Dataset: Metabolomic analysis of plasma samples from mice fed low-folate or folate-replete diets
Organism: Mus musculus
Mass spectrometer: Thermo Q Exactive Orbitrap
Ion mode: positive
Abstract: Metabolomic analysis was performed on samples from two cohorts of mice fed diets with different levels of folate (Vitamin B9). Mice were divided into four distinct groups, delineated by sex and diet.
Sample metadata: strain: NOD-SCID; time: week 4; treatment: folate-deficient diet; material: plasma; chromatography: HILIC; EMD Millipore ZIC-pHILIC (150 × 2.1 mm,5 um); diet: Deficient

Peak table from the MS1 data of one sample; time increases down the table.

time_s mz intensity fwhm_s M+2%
122 166.144 3.7e5 6 -
122 272.186 2.9e5 20 -
122 360.237 2.2e5 15 -
122 801.682 2.0e5 15 -
122 113.071 1.7e5 9 -
123 340.248 2.1e5 12 -
123 243.206 1.6e5 6 -
124 216.196 4.8e5 12 -
124 347.223 4.2e5 16 -
124 181.159 4.0e5 12 -
124 343.295 3.9e5 12 -
124 344.279 3.3e5 10 -
124 323.206 2.9e5 6 -
124 196.170 2.9e5 16 -
124 266.173 2.5e5 7 -
124 161.132 1.8e5 14 -
125 260.186 4.8e5 9 -
125 224.164 4.6e5 7 -
125 209.154 3.3e5 10 -
125 357.278 2.8e5 8 -
125 586.273 2.7e5 7 -
125 245.175 2.4e5 7 -
125 173.133 1.8e5 6 -
125 558.296 1.3e5 5 -
127 87.175 3.8e5 8 -
127 348.274 2.8e5 13 -
127 707.426 2.8e5 22 -
127 157.083 2.6e5 5 -
127 227.164 1.7e5 9 -
128 107.070 4.8e5 7 -
128 158.118 4.5e5 9 -
128 533.326 4.2e5 8 -
128 311.222 3.8e5 7 -
128 252.069 3.5e5 8 -
128 574.316 3.4e5 29 -
128 316.248 3.3e5 7 -
128 207.124 3.2e5 16 -
128 188.165 3.0e5 8 -
128 342.263 2.6e5 8 -
128 213.149 2.4e5 8 -
